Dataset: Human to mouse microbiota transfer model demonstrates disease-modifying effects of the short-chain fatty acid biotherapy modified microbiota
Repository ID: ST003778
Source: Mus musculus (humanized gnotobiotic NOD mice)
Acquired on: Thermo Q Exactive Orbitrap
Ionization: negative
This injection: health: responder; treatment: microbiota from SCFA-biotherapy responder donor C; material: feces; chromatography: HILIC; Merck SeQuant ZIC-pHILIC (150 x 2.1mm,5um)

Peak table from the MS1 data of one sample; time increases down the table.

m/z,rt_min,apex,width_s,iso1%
491.278,4.26,1.7e6,8,-
349.002,4.27,2.7e6,41,-
570.312,4.27,2.6e6,25,-
563.503,4.27,2.0e6,5,-
285.207,4.27,1.8e6,5,-
328.220,4.27,1.5e6,6,-
285.243,4.29,2.7e6,5,-
183.103,4.29,1.8e6,8,-
637.538,4.30,2.7e6,14,-
277.201,4.32,2.7e6,23,-
281.300,4.32,2.1e6,10,-
297.040,4.33,1.7e6,7,-
487.307,4.36,2.2e6,20,-
256.639,4.38,2.4e6,26,-
272.231,4.38,1.6e6,5,-
455.352,4.40,2.0e6,11,-
283.207,4.41,2.1e6,8,-
251.201,4.41,2.0e6,15,-
393.291,4.41,2.0e6,9,-
367.211,4.43,1.7e6,5,-
311.296,4.44,2.8e6,12,-
459.375,4.44,2.6e6,44,-
219.175,4.44,2.2e6,12,-
394.228,4.46,2.5e6,13,-
197.118,4.46,1.7e6,21,-
1029.573,4.47,2.4e6,13,-
329.067,4.47,2.0e6,10,-
410.164,4.49,2.2e6,12,-
239.201,4.49,1.9e6,9,-
94.981,4.49,1.7e6,8,-
410.228,4.50,2.8e6,22,-
293.176,4.50,2.4e6,17,-
382.169,4.50,2.4e6,7,-
301.143,4.52,2.6e6,21,-
582.341,4.52,2.5e6,9,-
460.285,4.52,2.5e6,25,-
475.257,4.52,2.4e6,14,-
323.626,4.52,2.4e6,11,-
326.209,4.52,1.8e6,10,-
911.496,4.53,2.8e6,25,-
566.287,4.53,2.1e6,11,-
361.181,4.53,2.1e6,17,-
519.328,4.55,2.3e6,11,-
92.563,4.56,1.9e6,18,-
261.127,4.56,1.2e6,5,-
340.159,4.58,2.6e6,35,-
92.566,4.58,1.8e6,19,-
512.835,4.58,1.8e6,13,-
527.321,4.58,1.4e6,11,-
455.352,4.59,1.4e6,8,-
203.129,4.61,2.5e6,10,-
389.208,4.61,2.3e6,11,-
248.093,4.61,1.6e6,5,-
237.125,4.61,1.1e6,7,-
129.056,4.62,2.7e6,8,-
298.140,4.62,2.3e6,5,-
219.175,4.62,1.9e6,11,-
461.290,4.62,1.7e6,6,-
115.076,4.64,2.1e6,7,-
504.341,4.64,1.9e6,12,-
463.306,4.64,1.8e6,7,-
601.286,4.65,2.8e6,13,-
540.256,4.65,1.6e6,6,-
367.212,4.67,2.7e6,14,-
214.610,4.67,2.5e6,6,-
128.035,4.67,2.2e6,11,-
369.228,4.67,1.9e6,22,-
303.218,4.67,1.9e6,8,-
500.269,4.67,1.9e6,8,-
410.289,4.67,1.9e6,6,-
157.087,4.67,1.6e6,9,-
339.179,4.67,1.5e6,8,-
92.065,4.67,1.0e6,17,-
200.594,4.68,2.8e6,5,-
309.146,4.68,2.8e6,6,-
402.196,4.68,2.7e6,5,-
471.242,4.68,2.4e6,10,-
340.188,4.68,2.4e6,18,-
203.084,4.68,2.3e6,6,-
205.099,4.68,2.1e6,8,-
241.115,4.68,1.8e6,5,-
142.100,4.68,1.8e6,4,-
271.129,4.68,1.8e6,8,-
169.087,4.68,1.7e6,10,-
93.307,4.68,1.2e6,9,-
520.332,4.70,2.4e6,11,-
374.171,4.70,2.3e6,10,-
450.297,4.70,2.1e6,7,-
410.195,4.70,2.1e6,9,-
425.218,4.70,2.1e6,24,-
257.176,4.70,1.9e6,6,-
265.144,4.70,1.9e6,10,-
289.630,4.70,1.8e6,6,-
185.118,4.70,1.8e6,11,-
332.121,4.70,1.6e6,5,-
432.243,4.70,1.4e6,5,-
129.092,4.70,1.3e6,5,-
407.176,4.71,1.9e6,18,-
315.127,4.71,1.8e6,7,-
233.605,4.71,1.7e6,9,-
365.196,4.71,1.1e6,18,-
483.312,4.76,1.5e6,6,-
486.331,4.76,1.0e6,6,-
403.270,4.77,1.1e6,5,-
340.159,4.79,2.2e6,8,-
380.153,4.80,1.2e6,7,-
605.407,4.80,1.1e6,5,-
293.176,4.82,1.3e6,10,-
263.058,4.82,8.3e5,17,-
515.122,4.83,1.5e6,11,-
317.115,4.83,1.2e6,13,-
314.108,4.83,8.0e5,13,-
114.031,4.83,6.5e5,5,-
815.566,4.85,2.2e6,5,-
377.291,4.85,1.4e6,10,-
315.144,4.85,1.3e6,8,-
459.375,4.85,1.2e6,50,-
389.252,4.85,1.1e6,7,-
237.113,4.85,1.1e6,12,-
287.056,4.85,1.1e6,14,-
519.331,4.85,9.7e5,7,-
114.028,4.85,6.6e5,5,-
255.124,4.86,2.6e6,9,-
314.209,4.86,2.5e6,6,-
326.173,4.86,2.4e6,7,-
357.167,4.86,2.4e6,10,-
203.084,4.86,2.0e6,5,-
332.119,4.86,1.9e6,5,-
446.156,4.86,1.8e6,5,-
325.141,4.86,1.7e6,9,-
243.124,4.86,1.7e6,4,-
269.139,4.86,1.7e6,8,-
364.187,4.86,1.7e6,7,-
360.156,4.86,1.6e6,7,-
485.221,4.86,1.5e6,8,-
458.275,4.86,1.5e6,6,-
329.066,4.86,1.4e6,20,-
129.092,4.86,1.4e6,7,-
279.087,4.86,1.2e6,13,-
422.192,4.86,1.2e6,8,-
277.072,4.86,1.1e6,17,-
285.135,4.86,1.0e6,7,-
277.123,4.86,1.0e6,17,-
375.202,4.86,1.0e6,8,-
253.144,4.86,1.0e6,12,-
264.637,4.86,8.9e5,8,-
306.098,4.86,8.6e5,24,-
187.097,4.86,8.4e5,11,-
257.115,4.86,7.8e5,7,-
337.666,4.86,7.5e5,6,-
281.140,4.88,2.8e6,6,-
421.259,4.88,2.7e6,7,28
263.141,4.88,2.7e6,6,-
357.191,4.88,2.6e6,6,-
317.197,4.88,2.4e6,7,-
196.596,4.88,2.4e6,4,-
315.182,4.88,2.2e6,6,-
356.182,4.88,2.1e6,5,-
201.113,4.88,2.0e6,12,-
319.213,4.88,1.9e6,5,-
358.141,4.88,1.9e6,7,-
219.588,4.88,1.9e6,8,-
275.187,4.88,1.8e6,5,-
327.180,4.88,1.8e6,6,-
592.225,4.88,1.8e6,8,-
128.084,4.88,1.8e6,4,-
261.171,4.88,1.7e6,5,-
145.087,4.88,1.6e6,5,-
676.335,4.88,1.6e6,5,63
431.251,4.88,1.6e6,5,-
211.098,4.88,1.6e6,5,-
241.145,4.88,1.6e6,9,-
403.233,4.88,1.5e6,11,-
234.078,4.88,1.5e6,8,-
329.197,4.88,1.5e6,5,-
271.130,4.88,1.4e6,7,-
466.293,4.88,1.4e6,9,-
200.093,4.88,1.3e6,19,-
278.104,4.88,1.3e6,12,-
323.161,4.88,1.3e6,5,-
334.177,4.88,1.2e6,11,-
265.120,4.88,1.2e6,5,-
313.166,4.88,1.2e6,5,-
279.123,4.88,1.2e6,7,-
267.135,4.88,1.2e6,10,-
337.092,4.88,1.1e6,12,-
303.099,4.88,1.1e6,6,-
223.170,4.88,1.1e6,6,-
287.186,4.88,1.1e6,5,-
360.178,4.88,1.1e6,10,-
335.223,4.88,1.0e6,5,-
237.124,4.88,1.0e6,18,-
348.158,4.88,9.7e5,6,-
103.040,4.88,9.5e5,4,-
365.171,4.88,9.5e5,4,-
377.196,4.88,9.3e5,12,-
378.119,4.88,8.0e5,28,-
357.214,4.89,2.3e6,8,-
276.638,4.89,2.1e6,7,-
289.111,4.89,2.1e6,17,-
318.151,4.89,2.0e6,5,-
465.235,4.89,1.8e6,5,-
291.109,4.89,1.8e6,6,-
127.076,4.89,1.7e6,5,-
395.183,4.89,1.6e6,5,-
405.159,4.89,1.5e6,7,-
401.217,4.89,1.5e6,7,-
244.605,4.89,1.4e6,5,-
169.087,4.89,1.4e6,9,-
423.176,4.89,1.4e6,11,-
336.156,4.89,1.4e6,5,-
299.149,4.89,1.3e6,25,-
389.192,4.89,1.3e6,12,-
227.104,4.89,1.3e6,9,-
408.149,4.89,1.3e6,5,-
533.262,4.89,1.2e6,4,-
392.182,4.89,1.2e6,15,-
335.162,4.89,1.2e6,10,-
245.139,4.89,1.2e6,13,-
385.093,4.89,1.1e6,12,-
202.076,4.89,1.1e6,7,-
241.119,4.89,8.0e5,17,-
381.228,4.91,2.8e6,13,26
487.236,4.91,2.3e6,25,-
367.151,4.91,2.1e6,9,-
316.187,4.91,1.8e6,14,-
639.156,4.91,1.7e6,27,-
266.127,4.91,1.5e6,5,-
387.153,4.91,1.4e6,6,-
224.093,4.91,1.4e6,23,-
253.108,4.91,1.3e6,25,-
289.166,4.91,1.1e6,5,-
312.157,4.91,9.4e5,5,-
412.176,4.91,9.3e5,5,-
539.250,4.91,9.2e5,5,-
268.083,4.91,9.1e5,13,-
243.135,4.91,7.8e5,15,-
371.218,4.92,2.8e6,14,25
248.093,4.92,1.7e6,13,-
477.198,4.92,1.3e6,7,-
349.202,4.92,1.1e6,13,-
175.097,4.92,1.1e6,7,-
342.166,4.92,1.1e6,8,-
202.596,4.92,1.1e6,6,-
429.200,4.92,8.5e5,6,-
440.149,4.92,7.4e5,7,-
185.106,4.94,1.8e6,8,-
115.076,4.94,1.8e6,10,-
216.034,4.94,9.9e5,14,-
335.125,4.94,9.9e5,17,-
321.146,4.94,9.4e5,30,-
252.088,4.94,8.8e5,20,-
310.142,4.94,8.2e5,17,-
309.098,4.94,7.9e5,13,-
270.098,4.94,7.4e5,31,-
299.128,4.94,7.3e5,15,-
367.103,4.94,5.5e5,31,-
355.162,4.95,9.7e5,22,-
333.148,4.95,8.7e5,8,-
336.109,4.95,8.3e5,28,-
353.088,4.95,5.9e5,13,-
376.104,4.95,5.7e5,45,-
293.067,4.97,1.8e6,15,-
303.089,4.97,1.5e6,19,-
311.077,4.97,9.4e5,42,-
281.067,4.97,9.4e5,18,-
349.002,4.97,8.7e5,5,-
225.077,4.97,7.7e5,23,-
318.098,4.97,7.6e5,22,-
339.072,4.97,4.8e5,7,-
556.325,4.98,9.6e5,28,-
348.109,4.98,6.8e5,25,-
274.130,4.98,4.0e5,13,-
254.103,5.00,1.8e6,18,-
209.082,5.00,1.0e6,51,-
138.056,5.00,9.5e5,18,-
322.275,5.00,8.0e5,21,-
351.157,5.00,7.0e5,20,-
465.303,5.00,6.8e5,15,-
941.509,5.00,6.5e5,14,-
247.111,5.00,6.1e5,14,-
267.087,5.00,5.4e5,35,-
299.113,5.00,5.2e5,6,-
515.122,5.00,3.7e5,5,-
129.056,5.01,2.6e6,24,-
307.083,5.01,7.3e5,13,-
283.082,5.01,6.4e5,22,-
321.099,5.01,6.4e5,23,-
380.150,5.01,5.6e5,9,-
239.093,5.01,4.8e5,13,-
143.071,5.01,3.8e5,5,-
259.130,5.03,1.2e6,26,-
257.067,5.03,9.2e5,17,-
208.062,5.03,7.9e5,19,-
285.110,5.03,7.3e5,16,-
299.056,5.03,6.5e5,44,-
355.103,5.03,4.9e5,7,-
376.152,5.03,4.8e5,10,-
272.161,5.03,4.8e5,40,-
297.062,5.03,4.1e5,6,-
389.271,5.03,3.7e5,11,-
284.078,5.03,3.6e5,6,-
226.072,5.04,7.1e5,15,-
192.067,5.04,6.5e5,42,-
295.228,5.04,6.3e5,15,-
219.175,5.04,6.2e5,29,-
227.139,5.04,5.8e5,35,-
364.104,5.04,4.7e5,22,-
159.103,5.04,4.4e5,26,-
369.176,5.04,4.0e5,13,-
225.161,5.04,3.7e5,7,-
213.088,5.04,3.6e5,15,-
229.119,5.06,7.0e5,23,-
258.143,5.06,5.7e5,21,-
580.325,5.06,5.5e5,26,-
333.008,5.06,5.4e5,31,-
245.048,5.06,3.9e5,17,-
347.136,5.07,2.3e6,19,-
293.151,5.07,2.3e6,25,-
238.072,5.07,1.2e6,48,-
294.098,5.07,1.1e6,76,-
328.152,5.07,1.0e6,42,-
531.295,5.07,8.1e5,14,-
341.087,5.07,5.2e5,21,-
96.970,5.07,4.8e5,35,-
288.620,5.07,4.7e5,7,-
273.062,5.07,4.4e5,34,-
361.161,5.07,4.2e5,16,-
199.170,5.07,3.9e5,17,-
275.114,5.07,3.1e5,6,-
295.082,5.09,1.7e6,29,-
365.135,5.09,1.4e6,19,-
308.114,5.09,8.2e5,25,-
609.145,5.09,6.8e5,43,-
304.118,5.09,5.8e5,17,-
213.077,5.09,5.7e5,70,-
291.054,5.09,5.5e5,33,-
266.067,5.09,5.3e5,11,-
304.134,5.09,5.0e5,6,-
167.020,5.09,5.0e5,35,-
207.066,5.09,4.9e5,19,-
373.171,5.09,4.8e5,8,-
228.205,5.09,4.6e5,14,-
184.098,5.09,3.5e5,6,-
210.077,5.10,9.5e5,62,-
273.110,5.10,5.9e5,13,-
575.431,5.10,5.3e5,26,-
352.177,5.10,4.9e5,6,-
348.165,5.10,4.0e5,15,-
215.140,5.12,1.4e6,18,-
304.069,5.12,1.1e6,32,37
359.146,5.12,7.5e5,25,-
531.298,5.12,5.5e5,12,-
235.108,5.12,5.2e5,42,-
316.151,5.12,4.6e5,19,-
208.098,5.12,4.3e5,5,-
236.092,5.12,3.9e5,5,-
178.595,5.12,3.8e5,13,-
250.072,5.14,1.2e6,51,-
545.129,5.14,5.5e5,22,-
235.170,5.14,4.8e5,9,-
359.125,5.14,4.2e5,21,-
406.268,5.14,4.1e5,22,-
249.043,5.14,2.9e5,6,-
310.093,5.15,8.1e5,77,-
195.030,5.15,6.8e5,41,-
240.088,5.15,6.3e5,54,-
381.176,5.15,5.8e5,6,-
640.159,5.15,5.6e5,21,-
259.082,5.15,5.0e5,40,-
262.073,5.15,5.0e5,12,-
455.352,5.15,4.8e5,27,-
125.900,5.15,4.5e5,37,-
125.061,5.15,4.5e5,7,-
287.093,5.15,3.9e5,23,-
442.196,5.15,3.8e5,15,-
374.169,5.15,3.8e5,11,-
279.100,5.15,3.6e5,32,-
237.060,5.17,5.9e5,23,-
372.215,5.17,5.8e5,21,-
314.137,5.17,5.6e5,31,-
377.218,5.17,5.4e5,25,-
350.172,5.17,4.2e5,15,-
476.278,5.17,4.2e5,10,-
244.082,5.18,1.4e6,29,-
475.371,5.18,9.1e5,43,-
158.095,5.18,5.6e5,10,-
297.097,5.18,5.6e5,34,-
283.133,5.18,5.4e5,28,-
228.088,5.18,5.3e5,46,-
328.188,5.18,4.4e5,15,-
127.040,5.18,4.2e5,26,-
271.131,5.18,3.9e5,7,-
337.140,5.18,3.6e5,5,-
480.308,5.18,3.1e5,5,-
554.140,5.20,1.1e6,17,-
287.176,5.20,8.8e5,9,-
367.162,5.20,6.7e5,12,-
260.114,5.20,5.7e5,44,-
342.115,5.20,5.5e5,17,-
